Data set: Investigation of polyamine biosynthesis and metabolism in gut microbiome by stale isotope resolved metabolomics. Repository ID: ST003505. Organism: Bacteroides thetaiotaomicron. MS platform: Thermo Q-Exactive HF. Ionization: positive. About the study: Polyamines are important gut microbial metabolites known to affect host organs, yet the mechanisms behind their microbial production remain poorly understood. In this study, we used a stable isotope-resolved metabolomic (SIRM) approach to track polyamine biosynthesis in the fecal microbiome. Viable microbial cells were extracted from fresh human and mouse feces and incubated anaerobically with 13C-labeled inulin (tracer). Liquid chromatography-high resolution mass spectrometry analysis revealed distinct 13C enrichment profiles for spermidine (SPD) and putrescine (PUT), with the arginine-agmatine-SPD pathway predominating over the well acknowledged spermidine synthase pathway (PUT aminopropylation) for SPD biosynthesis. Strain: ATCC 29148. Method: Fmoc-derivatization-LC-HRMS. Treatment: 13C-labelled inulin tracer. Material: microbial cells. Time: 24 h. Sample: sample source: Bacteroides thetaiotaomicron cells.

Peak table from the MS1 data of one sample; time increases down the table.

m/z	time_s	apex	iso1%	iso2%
90.526	201	4.6e6	-	-
263.139	201	2.2e6	-	-
298.134	201	8.1e5	17	-
84.960	202	2.3e6	-	-
88.024	202	1.2e6	-	-
90.526	203	5.7e6	-	-
98.512	203	1.7e6	-	-
118.087	203	1.4e6	-	-
113.964	204	1.4e6	-	-
116.035	204	1.1e6	-	-
222.038	205	1.3e6	8	-
227.017	206	9.9e5	-	-
176.989	206	8.3e5	-	-
102.013	207	7.5e6	-	-
250.033	207	6.7e6	7	1
209.006	207	5.0e6	6	-
181.011	207	4.8e6	-	-
306.041	207	2.4e6	-	-
324.052	207	2.3e6	16	-
283.025	207	2.2e6	-	-
301.035	207	2.0e6	15	11
344.208	207	1.3e6	17	-
200.005	207	1.1e6	-	-
204.027	207	8.8e5	-	-
218.016	207	7.8e5	-	-
118.087	210	1.3e6	6	-
88.024	211	1.0e6	-	-
477.271	212	1.2e6	30	-
327.201	212	7.4e6	16	2
183.078	212	1.7e6	22	-
243.134	213	1.6e6	15	-
116.035	213	1.1e6	-	-
88.024	213	9.8e5	-	-
372.259	214	7.3e6	18	-
349.183	214	2.9e6	-	-
345.231	214	1.5e6	17	-
263.103	215	1.6e6	14	-
102.013	215	7.5e6	-	-
88.024	216	1.1e6	-	-
172.006	218	2.0e6	7	-
328.145	218	8.8e5	-	-
231.113	218	1.0e6	-	-
244.108	219	9.2e5	-	-
84.960	221	2.1e6	-	-
118.087	221	1.5e6	-	-
277.118	221	1.5e6	15	-
88.024	221	9.3e5	-	-
292.192	221	9.2e5	-	-
90.526	224	6.1e6	-	-
229.064	225	9.4e5	-	-
290.591	225	7.9e5	-	-
148.019	227	4.3e6	-	-
125.986	227	3.9e6	-	-
181.097	227	1.9e6	-	-
111.039	227	1.1e6	-	-
207.985	227	1.0e6	-	-
229.101	227	4.1e6	11	-
84.960	228	2.1e6	-	-
98.512	228	1.5e6	-	-
90.526	230	7.3e6	-	-
118.087	230	1.4e6	-	-
286.134	231	2.0e6	11	-
393.210	232	4.2e6	18	-
254.062	232	1.3e6	21	-
205.091	232	2.5e6	23	-
176.014	233	3.5e6	-	-
409.185	233	8.2e5	18	-
106.992	234	1.2e6	-	-
132.102	235	9.4e5	-	-
113.964	235	1.2e6	-	-
98.512	237	1.3e6	-	-
99.532	238	7.2e6	-	-
98.512	239	1.4e6	-	-
82.538	240	2.1e6	-	-
143.997	241	1.4e6	-	-
88.024	242	8.3e5	-	-
258.124	243	2.7e6	21	-
136.076	243	8.3e5	-	-
277.155	243	1.5e6	18	-
219.113	244	7.9e6	14	-
313.397	244	1.9e6	-	-
198.001	244	1.8e6	-	-
313.798	244	1.0e6	-	-
391.745	244	9.8e5	-	-
320.118	244	8.4e5	21	-
320.700	245	2.9e6	32	-
391.495	245	1.2e6	54	-
320.951	246	2.0e6	-	-
84.960	246	2.2e6	-	-
437.236	247	4.3e6	21	4
88.024	247	1.1e6	-	-
261.123	247	5.3e6	17	-
276.075	247	2.2e6	7	-
313.598	247	1.7e6	-	-
453.210	247	1.1e6	22	-
332.872	248	2.6e6	65	-
376.223	248	8.7e5	24	-
227.104	249	2.7e6	22	-
113.964	249	1.4e6	-	-
101.079	252	1.6e6	-	-
88.024	253	8.7e5	-	-
357.215	256	3.9e6	38	-
334.178	256	3.8e6	19	34
88.024	256	1.2e6	-	-
298.089	257	1.1e6	31	-
504.338	257	7.9e6	26	5
481.262	257	4.4e6	22	4
249.117	257	2.7e6	19	-
497.236	257	8.9e5	30	-
459.280	258	8.0e6	23	5
120.081	260	2.2e6	10	-
111.039	260	1.5e6	-	-
317.129	260	1.3e6	-	-
199.144	260	1.0e6	-	-
166.086	260	1.7e6	-	-
209.092	260	8.8e5	-	-
88.024	262	1.1e6	-	-
313.153	262	9.1e5	-	-
186.589	263	1.8e6	-	-
312.150	264	6.4e6	-	-
336.123	264	1.1e6	-	-
309.182	265	1.1e6	41	-
231.117	265	8.6e5	-	-
465.214	265	8.1e5	33	-
159.006	266	1.3e6	-	-
271.130	266	1.9e6	28	-
503.306	267	5.8e6	23	5
521.336	267	3.8e6	19	-
549.368	267	1.3e6	22	-
548.364	269	4.7e6	-	-
88.024	269	8.4e5	-	-
376.223	270	3.0e6	23	-
525.288	270	2.4e6	-	-
90.526	271	7.0e6	-	-
175.081	275	2.9e6	-	-
261.149	275	8.3e5	-	-
265.097	275	2.3e6	17	-
293.143	275	1.5e6	31	-
547.333	276	3.3e6	28	8
592.390	276	3.0e6	29	7
184.086	277	2.0e6	-	-
368.233	277	1.8e6	26	-
569.314	277	1.7e6	26	-
515.245	277	8.9e5	-	-
204.123	278	2.9e6	-	-
82.538	278	2.2e6	-	-
158.118	278	1.1e6	-	-
101.079	279	1.6e6	-	-
88.024	281	1.2e6	-	-
496.277	281	1.0e6	-	-
312.165	281	8.9e5	-	-
190.086	283	1.9e6	12	-
636.416	283	1.8e6	27	-
591.359	283	1.5e6	33	8
172.076	283	8.6e5	-	-
608.385	283	5.1e6	29	7
315.156	283	1.1e6	31	-
613.341	283	7.6e5	34	-
296.183	284	1.6e6	29	-
250.065	284	8.9e5	-	-
82.538	286	2.3e6	-	-
132.531	286	7.8e5	-	-
227.050	287	7.9e5	-	-
318.196	289	1.7e6	35	-
278.061	289	1.1e6	-	-
208.097	289	7.7e5	-	-
530.298	289	3.1e6	35	-
652.411	289	2.0e6	-	-
326.709	289	1.2e6	26	-
88.024	290	8.3e5	-	-
88.024	293	1.1e6	-	-
311.139	293	1.7e6	19	-
245.117	293	8.2e5	-	-
171.560	294	7.2e6	18	-
183.068	294	5.0e6	21	-
351.113	294	1.5e6	-	-
549.229	294	8.6e5	50	-
145.032	294	8.0e5	-	-
245.114	294	7.6e5	-	-
346.134	295	7.2e6	18	2
384.223	295	1.3e6	20	-
218.212	295	1.8e6	11	-
356.191	296	2.2e6	16	-
264.102	296	2.0e6	30	-
329.081	296	1.8e6	20	-
180.565	296	1.4e6	-	-
228.232	296	1.1e6	18	-
340.209	296	1.1e6	-	-
160.052	296	9.6e5	-	-
323.118	296	8.9e5	-	-
300.278	297	1.3e6	54	-
102.013	297	7.6e6	-	-
200.521	297	7.7e5	51	-
238.107	298	4.7e6	15	-
192.102	298	9.1e5	-	-
88.024	298	9.2e5	-	-
156.048	300	8.3e5	-	-
206.081	302	1.9e6	14	-
88.024	302	9.8e5	-	-
102.034	302	2.1e6	-	-
262.238	303	8.3e5	-	-
98.512	304	1.6e6	-	-
284.139	306	4.7e6	18	-
118.087	306	1.3e6	-	-
176.089	306	9.1e5	27	-
314.165	307	2.3e6	-	-
306.621	307	8.3e5	-	-
277.118	308	7.9e5	-	-
135.081	309	1.7e6	10	-
187.597	309	8.2e5	-	-
400.218	310	4.3e6	18	4
299.149	310	1.5e6	-	-
208.133	310	7.9e5	15	-
165.076	310	1.0e6	-	-
178.057	310	9.9e5	18	-
355.196	310	8.2e5	-	-
405.173	311	7.8e5	-	-
94.046	312	1.3e6	-	-
98.512	312	1.6e6	-	-
204.081	312	1.5e6	-	-
428.249	312	1.5e6	-	-
118.087	312	1.3e6	-	-
216.072	312	8.7e5	-	-
214.065	313	5.7e6	-	-
82.538	313	2.5e6	-	-
186.071	314	1.8e6	-	-
97.992	314	1.4e6	-	-
171.035	314	1.4e6	-	-
144.043	314	1.3e6	10	-
232.076	314	1.3e6	16	-
574.286	314	1.9e6	29	-
197.129	314	1.1e6	-	-
102.013	315	7.4e6	-	-
102.510	316	1.2e6	-	-
88.024	317	1.1e6	-	-
304.112	317	1.6e6	-	-
279.116	317	9.6e5	-	-
111.039	318	3.0e6	-	-
445.247	319	1.3e6	22	-
82.538	320	2.8e6	-	-
243.088	320	1.7e6	17	-
399.223	320	1.0e6	-	-
88.024	321	1.0e6	-	-
102.013	323	6.1e6	-	-
444.244	323	5.7e6	-	-
472.275	323	1.4e6	21	-
146.060	323	4.0e6	-	-
449.199	323	1.0e6	22	-
102.034	325	3.7e6	-	-
246.198	325	8.3e5	19	-
130.008	326	7.2e6	-	-
247.144	326	4.4e6	16	-
79.018	326	2.4e6	-	-
91.055	326	2.3e6	-	-
118.065	326	8.3e5	-	-
144.982	329	3.7e6	-	-
143.997	329	1.8e6	-	-
516.302	329	1.2e6	-	-
222.113	329	8.0e5	-	-
471.244	329	7.7e5	24	-
488.270	330	5.8e6	-	-
88.024	330	1.4e6	-	-
125.986	332	4.4e6	-	-
289.076	332	4.3e6	-	-
376.187	332	1.8e6	-	-
94.046	332	1.7e6	-	-
489.274	332	1.4e6	-	-
261.082	332	1.3e6	-	-
493.226	332	1.3e6	37	-
488.229	333	3.8e6	32	6
81.521	333	1.0e6	-	-
390.145	333	9.9e5	29	-
100.033	333	9.1e5	-	-
79.018	335	2.9e6	-	-
341.186	335	2.9e6	20	-
346.155	336	1.8e6	-	-
108.537	336	1.0e6	-	-
91.055	336	3.9e6	-	-
397.187	336	2.6e6	-	-
321.160	336	9.6e5	-	-
339.170	337	9.4e5	-	-
127.989	337	8.2e5	-	-
221.058	337	7.6e5	-	-
356.135	337	1.0e6	-	-
537.252	337	1.0e6	-	-
275.070	338	2.2e6	-	-
281.026	338	1.1e6	-	-
395.011	338	1.0e6	-	-
515.270	338	7.9e5	-	-
379.123	339	5.4e6	25	-
532.296	339	4.8e6	28	6
125.986	339	4.5e6	5	-
111.039	339	4.1e6	-	-
221.012	339	2.2e6	11	-
252.054	339	1.6e6	15	-
241.082	339	1.1e6	-	-
234.044	340	3.3e6	-	-
433.123	340	1.5e6	-	-
216.033	340	1.4e6	-	-
297.070	340	1.0e6	-	-
451.133	340	9.3e5	27	-
316.043	340	7.6e5	-	-
257.060	340	3.4e6	18	-
300.171	340	2.7e6	24	-
84.960	340	2.0e6	-	-
88.024	340	1.9e6	-	-
397.212	340	1.2e6	-	-
273.032	340	8.1e5	-	-
220.055	341	6.4e6	-	-
162.091	341	1.3e6	-	-
411.247	341	1.2e6	-	-
144.081	341	1.0e6	-	-
551.261	341	8.3e5	31	-
410.244	343	3.7e6	-	-
88.024	343	1.8e6	-	-
559.296	344	7.8e5	-	-
130.008	345	7.0e6	-	-
102.013	345	5.2e6	-	-
259.097	345	1.7e6	26	-
451.198	346	3.8e6	29	-
323.175	346	3.4e6	26	-
576.323	346	3.4e6	29	10
342.264	346	3.0e6	25	-
190.979	346	1.2e6	-	-
256.076	346	7.9e5	-	-
102.034	346	3.7e6	-	-
347.173	346	7.9e5	-	-
425.219	347	1.4e6	29	-
82.538	348	2.8e6	-	-
326.176	348	2.5e6	-	-
367.202	348	2.2e6	21	-
81.296	348	1.9e6	-	-
523.256	348	1.5e6	29	-
157.134	348	1.3e6	-	-
81.298	348	1.2e6	-	-
581.278	348	1.0e6	26	-
277.175	348	8.0e5	-	-
102.013	348	6.1e6	-	-
178.079	348	4.3e6	18	-
307.144	348	1.0e6	-	-
192.102	348	7.8e5	-	-
304.874	348	7.7e5	-	-
102.014	349	6.7e6	-	-
351.207	349	2.1e6	-	-
325.161	349	1.4e6	-	-
278.178	350	2.5e6	-	-
620.349	350	1.9e6	37	-
215.118	350	8.8e5	-	-
118.087	351	1.7e6	-	-
191.118	351	1.1e6	16	-
325.155	351	8.8e5	-	-
88.024	352	1.5e6	-	-
466.234	353	1.7e6	36	-
441.202	353	6.9e6	28	5
102.013	354	7.9e6	-	-
202.144	354	9.2e5	-	-
179.576	354	8.9e5	-	-
98.512	355	2.1e6	-	-
328.181	355	1.1e6	-	-
102.034	355	3.0e6	-	-
191.084	355	1.4e6	33	-
452.182	355	1.1e6	28	-
246.243	356	6.5e6	15	-
381.217	356	2.6e6	26	12
538.248	356	2.5e6	37	25
355.165	356	2.2e6	20	-
391.165	356	1.2e6	28	-
362.165	356	8.8e5	32	-
664.375	357	9.9e5	35	-
102.013	357	7.8e6	-	-
88.024	357	1.3e6	-	-
101.079	358	1.6e6	-	-
603.231	358	1.3e6	42	-
312.134	358	1.7e6	21	-
407.233	358	1.6e6	39	16
360.171	358	8.2e5	-	-
472.291	359	3.1e6	25	-
102.510	359	1.5e6	-	-
98.512	360	1.8e6	-	-
257.081	361	1.2e6	-	-
290.269	363	1.9e6	18	-
395.233	363	1.5e6	26	17
171.149	363	1.5e6	-	-
262.238	363	8.8e5	-	-
262.105	364	1.2e6	-	-
106.992	364	1.1e6	-	-
114.092	365	1.6e6	-	-
422.244	365	1.2e6	33	-
272.089	365	1.0e6	-	-
195.081	365	8.4e5	-	-
102.034	366	4.0e6	-	-
79.018	367	2.1e6	-	-
98.512	368	1.9e6	-	-
88.024	368	1.4e6	-	-
396.326	369	2.6e6	-	-
287.091	370	3.0e6	19	-
482.265	370	1.0e6	36	-
236.128	370	1.9e6	-	-
579.318	370	8.8e5	41	-
240.123	372	1.3e6	-	-
